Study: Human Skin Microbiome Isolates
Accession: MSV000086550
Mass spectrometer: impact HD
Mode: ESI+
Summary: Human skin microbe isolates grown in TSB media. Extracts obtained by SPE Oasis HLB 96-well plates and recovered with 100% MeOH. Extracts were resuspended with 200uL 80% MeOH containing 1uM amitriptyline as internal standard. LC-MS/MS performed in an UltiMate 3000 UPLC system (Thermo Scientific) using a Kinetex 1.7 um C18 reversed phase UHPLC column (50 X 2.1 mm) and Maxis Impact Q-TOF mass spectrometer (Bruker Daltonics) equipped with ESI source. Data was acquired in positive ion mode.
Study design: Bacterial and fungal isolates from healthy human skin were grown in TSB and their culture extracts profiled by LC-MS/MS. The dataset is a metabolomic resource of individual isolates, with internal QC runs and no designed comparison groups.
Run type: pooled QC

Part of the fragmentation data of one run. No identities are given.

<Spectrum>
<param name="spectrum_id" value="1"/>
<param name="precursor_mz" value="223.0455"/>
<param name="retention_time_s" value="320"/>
<mz>73.0123 150.9991 166.9986 169.0138 190.9809 191.9798 196.9527 207.0138 208.9939 210.9893 214.9652</mz>
<rel_int>11 19 21 30 82 11 22 79 100 11 11</rel_int>
</Spectrum>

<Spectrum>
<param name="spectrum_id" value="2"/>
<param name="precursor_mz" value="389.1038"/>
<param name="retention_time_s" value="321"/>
<mz>106.9861 135.0217 149.0200 167.0326 207.0125 208.9928 223.0458 224.0468 225.0257 226.0247 227.0228 265.0048 281.0383 283.0192 284.9985 299.0484 300.0491 301.0461</mz>
<rel_int>3 7 8 12 14 3 37 8 100 22 8 3 5 5 3 37 9 5</rel_int>
</Spectrum>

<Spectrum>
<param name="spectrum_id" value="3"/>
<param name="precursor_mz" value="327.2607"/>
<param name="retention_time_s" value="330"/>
<mz>74.9910 76.9710 77.9713 81.0364 94.9843 95.9847 97.0160 101.0112 109.0713 111.0331 115.0285 117.0071 121.0051 131.0239 143.0641 147.0601 148.9880 155.0653 186.2012 309.2485 310.2986 327.2599</mz>
<rel_int>8 90 10 10 100 8 8 11 11 8 7 13 12 7 6 9 12 7 9 9 13 33</rel_int>
</Spectrum>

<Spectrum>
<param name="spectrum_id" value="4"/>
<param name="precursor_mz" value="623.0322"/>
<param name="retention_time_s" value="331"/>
<mz>269.9233 287.9359 289.9299 290.9138 329.9476 331.9442 333.9394 351.9502 353.9473 393.9633 395.9585 413.9703 415.9659 455.9828 457.9790 475.9897 477.9855 478.9828 540.0036 541.0059 558.0148 623.0319</mz>
<rel_int>4 4 7 4 4 12 4 9 5 22 4 13 14 19 6 21 37 4 96 9 32 100</rel_int>
</Spectrum>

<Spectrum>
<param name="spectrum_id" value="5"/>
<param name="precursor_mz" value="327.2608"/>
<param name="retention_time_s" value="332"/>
<mz>76.9704 77.9702 83.0516 94.9848 96.9824 97.0148 109.0018 109.0709 112.9970 115.0291 117.0080 121.0038 131.0244 143.0630 145.0454 147.0584 170.9941 186.1989 281.2170 309.2464 310.3014 327.2598</mz>
<rel_int>100 7 7 70 6 7 7 13 12 9 12 8 7 6 6 9 6 9 8 10 13 37</rel_int>
</Spectrum>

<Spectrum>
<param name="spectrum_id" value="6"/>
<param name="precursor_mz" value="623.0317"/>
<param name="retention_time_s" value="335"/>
<mz>125.9639 269.9223 289.9304 290.9152 311.9380 329.9475 331.9440 351.9517 353.9461 373.9569 393.9638 395.9615 413.9703 415.9658 455.9832 457.9782 475.9903 477.9861 540.0042 541.0064 558.0154 623.0320</mz>
<rel_int>4 4 8 4 4 4 11 9 4 4 23 4 14 13 19 6 20 36 93 10 30 100</rel_int>
</Spectrum>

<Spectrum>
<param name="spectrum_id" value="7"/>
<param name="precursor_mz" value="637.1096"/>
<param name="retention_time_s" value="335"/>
<mz>124.9726 136.9826 170.9909 184.0515 319.2154 341.2593 355.2657 407.2904 589.2915 590.3003 619.1013 634.1625 635.1282 635.3009 635.4111 635.4818 637.1086</mz>
<rel_int>1 2 7 2 3 1 1 1 2 1 2 2 2 10 2 2 100</rel_int>
</Spectrum>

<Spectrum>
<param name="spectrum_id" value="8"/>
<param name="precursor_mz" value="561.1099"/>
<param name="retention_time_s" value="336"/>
<mz>148.9852 559.1323 559.2825 559.3931 559.5088 561.1076</mz>
<rel_int>3 8 3 3 7 100</rel_int>
</Spectrum>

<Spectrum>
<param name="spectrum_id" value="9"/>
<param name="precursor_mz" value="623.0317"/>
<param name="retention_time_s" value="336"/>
<mz>269.9236 289.9304 290.9144 331.9432 333.9384 351.9507 353.9459 393.9633 395.9584 413.9703 415.9663 455.9827 457.9798 475.9892 477.9848 540.0040 541.0052 558.0148 623.0316</mz>
<rel_int>5 6 5 12 4 8 4 21 4 13 13 17 6 21 37 94 11 32 100</rel_int>
</Spectrum>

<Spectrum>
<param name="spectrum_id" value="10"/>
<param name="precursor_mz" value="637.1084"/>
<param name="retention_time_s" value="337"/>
<mz>154.9954 170.9923 184.0503 367.2586 407.2849 409.1028 543.3051 589.2906 595.1785 619.0992 621.0964 634.1459 635.1355 635.3005 635.4005 635.4973 635.5579 637.1083</mz>
<rel_int>2 7 4 2 2 3 2 3 3 4 3 3 5 10 3 2 2 100</rel_int>
</Spectrum>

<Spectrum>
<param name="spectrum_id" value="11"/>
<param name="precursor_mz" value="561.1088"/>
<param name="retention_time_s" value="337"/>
<mz>109.0709 240.1456 489.2066 559.1333 559.2898 559.3966 559.5095 561.1088</mz>
<rel_int>5 13 5 18 17 9 7 100</rel_int>
</Spectrum>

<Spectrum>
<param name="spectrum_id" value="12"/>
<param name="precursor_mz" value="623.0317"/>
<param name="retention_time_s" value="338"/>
<mz>289.9304 290.9151 329.9480 331.9439 351.9518 353.9456 393.9634 413.9704 415.9661 455.9826 457.9789 475.9895 477.9854 478.9825 540.0044 541.0075 558.0149 623.0316</mz>
<rel_int>6 4 4 11 7 4 19 14 12 17 6 20 32 4 89 9 26 100</rel_int>
</Spectrum>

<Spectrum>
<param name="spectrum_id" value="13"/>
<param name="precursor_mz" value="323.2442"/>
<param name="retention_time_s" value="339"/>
<mz>76.9703 121.0045 137.0330 165.0642 166.9986 186.2021</mz>
<rel_int>100 29 31 22 23 94</rel_int>
</Spectrum>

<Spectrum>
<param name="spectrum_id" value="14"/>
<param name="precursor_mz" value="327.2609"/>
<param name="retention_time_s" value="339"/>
<mz>76.9702 77.9695 94.9841 95.0542 95.9818 96.9813 109.0751 117.0071 120.9850 121.0044 131.0245 141.0486 148.9874 152.9789 170.9918 184.1853 186.2011 187.2048 309.2493 310.3069 327.2622</mz>
<rel_int>100 5 68 12 5 5 6 27 5 11 7 6 6 6 7 5 59 9 7 6 26</rel_int>
</Spectrum>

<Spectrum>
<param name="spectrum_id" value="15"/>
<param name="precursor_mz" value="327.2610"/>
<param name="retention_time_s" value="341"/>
<mz>76.9704 94.9849 101.0073 105.0412 112.9984 117.0084 131.0244 145.0414 155.0653 170.9904 186.2007 299.2274 309.2499 327.2608</mz>
<rel_int>100 72 8 7 13 29 18 8 7 8 33 8 10 50</rel_int>
</Spectrum>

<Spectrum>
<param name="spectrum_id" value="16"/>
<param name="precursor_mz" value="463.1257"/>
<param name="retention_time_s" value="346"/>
<mz>149.0196 167.0334 207.0130 223.0458 224.0468 225.0255 226.0261 227.0215 266.9852 281.0371 282.0389 283.0185 284.9973 285.9974 297.0690 299.0494 300.0495 301.0468 355.0609 356.0615</mz>
<rel_int>6 7 12 52 12 87 18 8 7 23 6 10 13 4 4 100 30 16 9 3</rel_int>
</Spectrum>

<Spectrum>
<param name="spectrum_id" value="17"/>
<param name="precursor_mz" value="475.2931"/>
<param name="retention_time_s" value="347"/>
<mz>223.0461 225.0259 251.0311 252.0345 299.0503 307.0977 308.1017 325.1100 363.1630 364.1657 419.2275 473.3280</mz>
<rel_int>10 11 100 14 15 95 17 5 77 15 6 3</rel_int>
</Spectrum>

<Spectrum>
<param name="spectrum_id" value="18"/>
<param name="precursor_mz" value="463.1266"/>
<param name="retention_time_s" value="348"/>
<mz>73.0111 149.0204 167.0325 207.0136 223.0460 224.0468 225.0256 226.0258 227.0225 266.9843 281.0376 282.0383 283.0195 284.9958 285.9969 297.0710 299.0497 300.0500 301.0475 355.0609 356.0621</mz>
<rel_int>4 6 8 11 53 12 92 17 9 5 22 8 10 14 3 5 100 33 14 8 4</rel_int>
</Spectrum>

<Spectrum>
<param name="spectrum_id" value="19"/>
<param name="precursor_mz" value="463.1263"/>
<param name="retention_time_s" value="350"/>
<mz>73.0119 149.0201 167.0312 194.9938 207.0130 223.0459 224.0461 225.0255 226.0244 227.0234 266.9841 281.0355 282.0395 283.0198 284.9976 299.0505 300.0500 301.0479 355.0610 356.0602 357.0598 461.3606</mz>
<rel_int>4 4 5 4 11 50 8 83 24 14 5 22 7 10 12 100 41 11 9 4 4 7</rel_int>
</Spectrum>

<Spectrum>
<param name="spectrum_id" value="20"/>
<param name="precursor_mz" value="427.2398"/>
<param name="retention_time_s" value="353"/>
<mz>81.0358 84.0491 117.0084 121.0009 147.0876 154.9976 167.0815 170.9873 188.9954 301.1288 311.2842 315.1083 317.1166 327.2742 333.0635 409.1067 427.2393</mz>
<rel_int>5 5 4 5 4 5 18 14 20 30 11 31 4 5 4 4 100</rel_int>
</Spectrum>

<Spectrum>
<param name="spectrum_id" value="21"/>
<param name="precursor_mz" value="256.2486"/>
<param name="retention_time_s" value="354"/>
<mz>88.0428 95.0539 102.0601 116.0783 256.2489</mz>
<rel_int>11 3 9 5 100</rel_int>
</Spectrum>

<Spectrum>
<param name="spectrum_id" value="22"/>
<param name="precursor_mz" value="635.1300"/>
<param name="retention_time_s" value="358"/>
<mz>152.9769 170.9930 225.0438 299.0504 301.0468 302.0514 304.2478 305.2314 307.2488 311.2786 327.2562 353.2580 354.2534 355.0612 356.0650 357.0572 619.1200 633.1510 633.3269 633.4550 633.5083 635.1288</mz>
<rel_int>3 5 1 2 1 1 3 4 2 2 1 6 1 3 2 4 1 6 1 16 2 100</rel_int>
</Spectrum>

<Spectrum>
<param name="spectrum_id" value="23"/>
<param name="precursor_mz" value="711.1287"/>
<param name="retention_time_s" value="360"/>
<mz>184.0523 211.1230 301.0497 353.2510 361.0157 367.2602 381.2051 417.0327 427.2400 498.2744 538.4817 693.1202 694.1358 708.1664 708.4814 709.1606 709.3917 709.5120 711.1299</mz>
<rel_int>2 1 1 2 3 1 1 1 1 1 1 4 1 4 2 4 1 1 100</rel_int>
</Spectrum>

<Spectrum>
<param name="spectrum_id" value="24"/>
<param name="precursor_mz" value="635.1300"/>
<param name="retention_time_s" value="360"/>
<mz>152.9805 154.9960 160.0545 170.9928 184.0491 223.0449 225.0273 300.0471 301.0469 304.2483 305.2333 353.2570 355.0539 356.0640 357.0576 617.1093 633.1497 633.4510 635.1282</mz>
<rel_int>1 2 1 4 1 3 1 2 3 3 2 6 2 3 4 2 10 11 100</rel_int>
</Spectrum>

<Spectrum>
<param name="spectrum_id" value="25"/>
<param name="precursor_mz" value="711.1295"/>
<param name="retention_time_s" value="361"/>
<mz>121.0726 353.2580 359.0210 367.2548 416.0254 427.2406 693.1288 708.1749 708.5013 709.1664 709.2655 709.4733 709.5287 711.1276</mz>
<rel_int>1 2 2 4 2 2 1 3 1 4 1 2 2 100</rel_int>
</Spectrum>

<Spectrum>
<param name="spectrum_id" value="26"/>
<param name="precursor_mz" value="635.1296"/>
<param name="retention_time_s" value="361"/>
<mz>136.9846 152.9825 170.9949 184.0548 223.0429 299.0465 301.0433 305.2303 355.0591 356.0612 357.0591 359.0231 407.2900 408.2901 619.1130 633.1498 633.2991 633.3967 633.4528 633.5756 635.1314</mz>
<rel_int>2 2 5 2 2 2 2 5 5 3 4 2 4 3 2 10 3 3 14 2 100</rel_int>
</Spectrum>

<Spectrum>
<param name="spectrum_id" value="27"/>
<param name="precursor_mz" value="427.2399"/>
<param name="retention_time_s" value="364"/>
<mz>98.9521 127.0863 135.0186 167.0832 170.9905 188.9944 301.1313 315.1105 316.1162 425.2811 427.2393</mz>
<rel_int>6 4 6 15 8 9 10 45 8 13 100</rel_int>
</Spectrum>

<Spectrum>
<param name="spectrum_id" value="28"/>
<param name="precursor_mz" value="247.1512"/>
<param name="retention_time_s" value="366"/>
<mz>70.0296 98.0285 103.0271 107.0312 120.0529 124.0592 125.0606 148.0619 149.0683 153.0414 154.0507 165.0917 172.0856</mz>
<rel_int>3 3 4 10 21 100 6 28 3 3 16 6 3</rel_int>
</Spectrum>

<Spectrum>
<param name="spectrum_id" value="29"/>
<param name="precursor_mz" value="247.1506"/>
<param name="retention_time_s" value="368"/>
<mz>83.0283 98.0294 120.0523 124.0591 148.0623 153.0413 154.0498 165.0894 189.0920</mz>
<rel_int>5 6 18 100 23 4 27 7 5</rel_int>
</Spectrum>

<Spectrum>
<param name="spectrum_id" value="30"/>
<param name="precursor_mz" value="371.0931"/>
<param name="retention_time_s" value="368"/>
<mz>73.0112 91.0245 149.0217 167.0338 265.0067 266.9848 267.9849 268.9661 269.9582 281.0367 283.0236 284.9969 285.9973 286.9937 299.0502 300.0477 301.0499 303.0085 324.3171 355.0627 368.4149 369.4226</mz>
<rel_int>17 9 6 8 5 32 5 27 4 12 10 100 14 15 32 7 4 8 5 8 19 6</rel_int>
</Spectrum>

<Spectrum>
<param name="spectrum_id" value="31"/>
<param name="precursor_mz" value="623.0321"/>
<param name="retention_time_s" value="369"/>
<mz>269.9230 287.9345 289.9306 290.9155 291.9254 331.9431 351.9507 353.9464 393.9637 395.9604 413.9707 415.9668 455.9821 457.9783 475.9894 477.9858 478.9851 540.0039 541.0073 558.0150 559.0188 623.0320</mz>
<rel_int>4 4 7 4 4 11 9 4 21 4 13 12 18 6 20 36 4 88 9 29 4 100</rel_int>
</Spectrum>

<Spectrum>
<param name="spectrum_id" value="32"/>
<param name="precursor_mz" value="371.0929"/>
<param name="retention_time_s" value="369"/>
<mz>73.0113 91.0246 149.0189 151.0006 167.0321 169.0139 225.0262 266.9848 267.9846 268.9650 269.9642 281.0371 283.0165 284.9965 285.9979 286.9949 299.0489 300.0494 301.0472 303.0088 355.0602 368.4153</mz>
<rel_int>29 9 9 6 13 9 6 44 9 27 10 12 15 100 26 18 51 9 6 13 7 8</rel_int>
</Spectrum>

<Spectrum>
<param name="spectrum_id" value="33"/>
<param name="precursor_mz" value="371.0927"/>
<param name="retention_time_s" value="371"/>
<mz>73.0114 91.0244 149.0196 167.0326 169.0123 225.0255 250.9507 266.9850 267.9854 268.9644 269.9651 281.0384 283.0170 284.9965 285.9971 286.9939 299.0494 300.0507 301.0461 303.0094 304.0079 355.0594</mz>
<rel_int>22 8 7 13 7 4 4 37 7 31 7 10 13 100 20 13 39 11 5 14 4 7</rel_int>
</Spectrum>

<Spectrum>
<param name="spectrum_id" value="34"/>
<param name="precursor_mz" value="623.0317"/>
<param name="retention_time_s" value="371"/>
<mz>289.9312 291.9264 331.9444 351.9503 373.9555 393.9633 413.9697 415.9653 455.9833 457.9774 475.9890 477.9850 478.9824 540.0038 541.0087 558.0144 623.0316</mz>
<rel_int>5 4 10 6 4 17 12 12 14 4 17 31 4 83 10 28 100</rel_int>
</Spectrum>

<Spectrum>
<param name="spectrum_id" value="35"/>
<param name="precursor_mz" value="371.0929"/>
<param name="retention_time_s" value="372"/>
<mz>73.0113 91.0248 149.0204 167.0325 169.0121 225.0262 250.9524 265.0074 266.9846 267.9848 268.9652 269.9659 281.0385 283.0165 284.9964 285.9971 286.9937 299.0493 300.0513 301.0502 303.0081 355.0578</mz>
<rel_int>24 10 8 10 8 5 4 4 35 9 28 6 9 13 100 22 16 38 11 7 13 5</rel_int>
</Spectrum>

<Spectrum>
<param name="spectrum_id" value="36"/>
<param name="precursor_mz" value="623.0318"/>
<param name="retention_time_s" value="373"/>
<mz>269.9217 289.9296 331.9432 351.9507 393.9639 413.9702 415.9663 455.9832 457.9789 475.9887 477.9848 540.0036 541.0063 558.0135 623.0313</mz>
<rel_int>4 5 10 7 19 12 12 16 5 17 34 84 10 28 100</rel_int>
</Spectrum>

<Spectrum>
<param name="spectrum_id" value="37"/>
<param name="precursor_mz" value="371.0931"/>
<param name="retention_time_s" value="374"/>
<mz>73.0112 91.0250 149.0208 167.0330 169.0119 225.0247 266.9842 267.9860 268.9649 269.9662 270.9581 281.0377 283.0169 284.0164 284.9963 285.9957 286.9929 299.0493 300.0503 301.0439 303.0075 355.0599</mz>
<rel_int>33 14 9 12 6 11 37 8 41 10 7 11 17 4 100 31 12 53 15 5 17 5</rel_int>
</Spectrum>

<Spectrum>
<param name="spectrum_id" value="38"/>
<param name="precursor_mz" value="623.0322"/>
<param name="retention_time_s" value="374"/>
<mz>269.9218 287.9350 289.9308 291.9274 331.9437 351.9506 373.9554 393.9636 413.9701 415.9667 455.9825 457.9781 475.9901 477.9858 540.0038 541.0057 558.0145 559.0177 623.0318</mz>
<rel_int>4 4 6 5 10 7 4 19 12 11 16 6 18 33 89 9 28 4 100</rel_int>
</Spectrum>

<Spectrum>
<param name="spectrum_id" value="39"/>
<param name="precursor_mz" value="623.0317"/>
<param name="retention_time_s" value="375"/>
<mz>125.9638 269.9232 287.9340 289.9305 290.9143 329.9485 331.9431 351.9505 353.9467 393.9634 395.9589 413.9708 415.9664 455.9824 457.9791 475.9896 477.9849 478.9832 540.0043 541.0053 558.0149 623.0318</mz>
<rel_int>4 4 4 7 4 4 13 9 5 21 4 13 14 21 6 22 37 4 98 11 34 100</rel_int>
</Spectrum>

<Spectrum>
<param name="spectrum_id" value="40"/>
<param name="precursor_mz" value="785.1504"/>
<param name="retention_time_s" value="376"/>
<mz>194.9836 299.0526 355.0694 359.0284 360.0163 361.0169 371.0962 406.3184 415.0256 416.0258 437.1934 490.0550 675.4578 732.5267 769.1253 782.1924 783.1819 783.4164 783.5014 785.1503</mz>
<rel_int>2 2 1 1 1 3 2 2 2 2 2 1 2 2 1 3 5 1 2 100</rel_int>
</Spectrum>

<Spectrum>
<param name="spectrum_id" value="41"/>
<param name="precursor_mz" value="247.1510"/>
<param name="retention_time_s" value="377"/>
<mz>70.0290 83.0263 103.0256 107.0318 120.0519 124.0590 125.0622 148.0623 154.0493 165.0887</mz>
<rel_int>5 6 6 12 34 100 13 26 16 9</rel_int>
</Spectrum>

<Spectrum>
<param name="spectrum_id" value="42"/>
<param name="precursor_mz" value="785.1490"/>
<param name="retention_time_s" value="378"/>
<mz>184.0498 194.9813 284.9939 347.9686 361.0122 381.2919 417.0298 437.1895 731.5068 782.2012 783.1777 785.1476</mz>
<rel_int>2 2 2 2 2 3 2 2 2 5 5 100</rel_int>
</Spectrum>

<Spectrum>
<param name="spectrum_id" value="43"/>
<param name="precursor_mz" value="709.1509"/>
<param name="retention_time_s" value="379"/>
<mz>167.0342 223.0463 224.0467 225.0304 281.0333 299.0490 300.0483 301.0435 353.2578 355.0624 356.0616 357.0561 358.0609 359.0189 361.0163 371.0988 381.2894 431.0775 707.1710 707.3649 707.5101 709.1486</mz>
<rel_int>1 3 1 3 1 4 3 2 3 3 4 4 1 1 1 1 4 2 7 2 2 100</rel_int>
</Spectrum>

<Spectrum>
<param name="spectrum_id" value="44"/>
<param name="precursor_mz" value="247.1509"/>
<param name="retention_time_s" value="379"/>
<mz>70.0292 98.0284 107.0308 120.0518 124.0591 125.0625 148.0628 154.0501 165.0901 189.0939</mz>
<rel_int>4 5 5 21 100 7 30 11 10 8</rel_int>
</Spectrum>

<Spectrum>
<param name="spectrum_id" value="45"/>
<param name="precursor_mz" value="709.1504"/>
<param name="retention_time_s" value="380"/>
<mz>223.0457 225.0454 226.0259 285.0021 299.0508 300.0556 301.0446 353.2551 355.0591 356.0618 357.0570 358.0687 361.0175 373.0883 381.2892 382.2928 431.0787 432.0787 707.1759 707.3624 707.4948 709.1487</mz>
<rel_int>2 2 1 1 2 1 2 2 3 3 6 1 1 1 5 1 3 1 5 2 2 100</rel_int>
</Spectrum>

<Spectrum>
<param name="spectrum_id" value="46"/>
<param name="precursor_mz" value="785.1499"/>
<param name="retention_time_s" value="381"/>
<mz>167.0314 184.0522 301.0437 346.9674 356.0621 357.0599 361.0226 381.2867 417.0352 424.3175 425.2041 427.3084 675.4573 769.1326 782.2010 783.1747 785.1497</mz>
<rel_int>1 1 2 1 1 1 1 2 1 1 1 1 1 1 1 2 100</rel_int>
</Spectrum>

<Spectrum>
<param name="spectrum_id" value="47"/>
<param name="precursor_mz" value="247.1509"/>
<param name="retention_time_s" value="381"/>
<mz>70.0305 83.0256 107.0312 120.0518 124.0593 125.0630 148.0627 154.0498 165.0922 221.1293</mz>
<rel_int>3 7 7 11 100 6 22 12 5 3</rel_int>
</Spectrum>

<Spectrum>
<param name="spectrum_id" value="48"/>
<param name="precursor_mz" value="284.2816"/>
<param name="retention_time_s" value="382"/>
<mz>69.0328 85.0297 88.0421 102.0600 116.0795 130.0959 214.1960 284.2813</mz>
<rel_int>2 2 7 12 2 3 2 100</rel_int>
</Spectrum>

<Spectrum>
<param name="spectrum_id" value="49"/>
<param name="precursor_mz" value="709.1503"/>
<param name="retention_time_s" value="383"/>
<mz>223.0468 277.1657 286.9931 300.0494 301.0409 302.0491 353.2581 355.0594 356.0664 357.0598 358.0677 359.0218 381.2900 382.2881 431.0778 705.5121 706.5174 707.1705 707.3495 707.4333 707.4924 709.1511</mz>
<rel_int>1 2 2 2 2 1 5 4 3 7 2 1 7 2 2 3 2 10 1 2 2 100</rel_int>
</Spectrum>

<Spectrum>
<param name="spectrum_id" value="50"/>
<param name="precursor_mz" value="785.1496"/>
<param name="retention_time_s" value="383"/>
<mz>184.0552 359.0238 381.2922 417.0276 424.3198 675.4587 713.5198 731.5208 782.1944 782.5020 783.1917 783.4122 783.4722 785.1497</mz>
<rel_int>2 2 3 2 2 2 1 2 5 2 5 2 2 100</rel_int>
</Spectrum>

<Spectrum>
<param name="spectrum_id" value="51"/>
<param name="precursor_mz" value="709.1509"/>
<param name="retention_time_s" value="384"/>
<mz>225.0257 299.0582 301.0443 353.2553 357.0608 361.0181 381.2910 382.2839 537.4856 661.3522 705.5090 706.5150 707.1699 707.3834 707.4882 709.1533</mz>
<rel_int>4 6 6 11 5 5 20 4 5 4 5 10 47 6 11 100</rel_int>
</Spectrum>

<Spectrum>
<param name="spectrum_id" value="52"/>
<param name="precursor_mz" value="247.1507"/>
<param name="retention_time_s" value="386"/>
<mz>83.0270 120.0523 124.0588 125.0605 148.0624 154.0497 165.0869</mz>
<rel_int>6 20 100 4 31 16 5</rel_int>
</Spectrum>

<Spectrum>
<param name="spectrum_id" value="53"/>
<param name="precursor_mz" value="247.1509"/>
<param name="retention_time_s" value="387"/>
<mz>83.0266 98.0264 107.0308 120.0527 124.0589 125.0610 148.0629 149.0640 154.0501 165.0889</mz>
<rel_int>8 4 8 25 100 5 21 6 12 4</rel_int>
</Spectrum>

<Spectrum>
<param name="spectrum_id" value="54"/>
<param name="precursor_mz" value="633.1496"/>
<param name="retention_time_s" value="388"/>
<mz>223.0474 225.0259 226.0322 284.9969 285.9958 286.9958 299.0499 300.0505 301.0515 355.0619 356.0614 357.0587 358.0561 359.0543 360.0208 361.0209 372.0875 373.0893 375.0811 631.4345 631.4770 633.1487</mz>
<rel_int>10 4 3 7 6 8 7 6 7 13 6 20 5 3 5 5 3 4 2 7 10 100</rel_int>
</Spectrum>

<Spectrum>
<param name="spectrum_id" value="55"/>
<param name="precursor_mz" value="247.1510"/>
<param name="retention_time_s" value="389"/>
<mz>83.0289 98.0290 120.0527 121.0545 124.0596 125.0624 148.0620 154.0507 165.0928</mz>
<rel_int>5 8 11 4 100 3 23 12 6</rel_int>
</Spectrum>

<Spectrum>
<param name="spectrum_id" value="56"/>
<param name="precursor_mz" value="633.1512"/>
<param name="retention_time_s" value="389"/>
<mz>223.0483 224.0462 225.0247 226.0262 283.0376 284.9962 285.9977 286.9947 299.0498 300.0493 301.0494 355.0600 356.0619 357.0591 358.0598 359.0192 360.0207 361.0160 373.0938 431.0829 631.4700 633.1499</mz>
<rel_int>7 4 5 2 2 3 1 3 4 3 6 7 5 12 3 2 2 3 3 2 2 100</rel_int>
</Spectrum>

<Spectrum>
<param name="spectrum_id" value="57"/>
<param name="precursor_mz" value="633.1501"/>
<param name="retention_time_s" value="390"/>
<mz>73.0111 167.0328 223.0463 224.0469 225.0397 227.0237 284.9968 285.9971 286.9943 299.0497 300.0514 301.0478 355.0596 356.0623 357.0594 358.0579 359.0209 360.0211 361.0170 371.0933 373.0880 633.1501</mz>
<rel_int>2 2 8 4 5 3 5 3 5 7 4 7 8 8 17 5 2 2 6 2 4 100</rel_int>
</Spectrum>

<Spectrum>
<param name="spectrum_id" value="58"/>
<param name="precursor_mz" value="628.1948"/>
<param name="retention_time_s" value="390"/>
<mz>73.0114 167.0324 223.0461 224.0468 225.0260 266.9853 281.0381 284.9963 285.9973 297.0700 299.0497 300.0500 301.0474 303.0083 355.0604 356.0613 357.0584 359.0190 360.0200 371.0917 373.0779 429.0821</mz>
<rel_int>7 8 50 11 24 9 9 40 10 7 48 13 7 6 100 33 20 23 9 20 7 8</rel_int>
</Spectrum>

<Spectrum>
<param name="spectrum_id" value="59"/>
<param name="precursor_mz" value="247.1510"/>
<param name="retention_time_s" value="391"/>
<mz>98.0295 107.0295 120.0523 124.0591 125.0602 148.0627 154.0486 165.0910 189.0923</mz>
<rel_int>9 5 16 100 6 33 11 10 4</rel_int>
</Spectrum>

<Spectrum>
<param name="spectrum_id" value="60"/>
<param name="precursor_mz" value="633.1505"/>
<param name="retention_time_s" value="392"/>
<mz>73.0113 223.0459 224.0461 225.0403 226.0284 227.0236 284.9969 285.9980 286.9953 299.0504 300.0500 301.0469 355.0605 356.0623 357.0592 358.0587 359.0196 360.0197 361.0184 371.0927 373.0891 633.1499</mz>
<rel_int>2 7 3 5 2 2 5 3 5 6 4 6 8 7 15 4 2 2 4 1 2 100</rel_int>
</Spectrum>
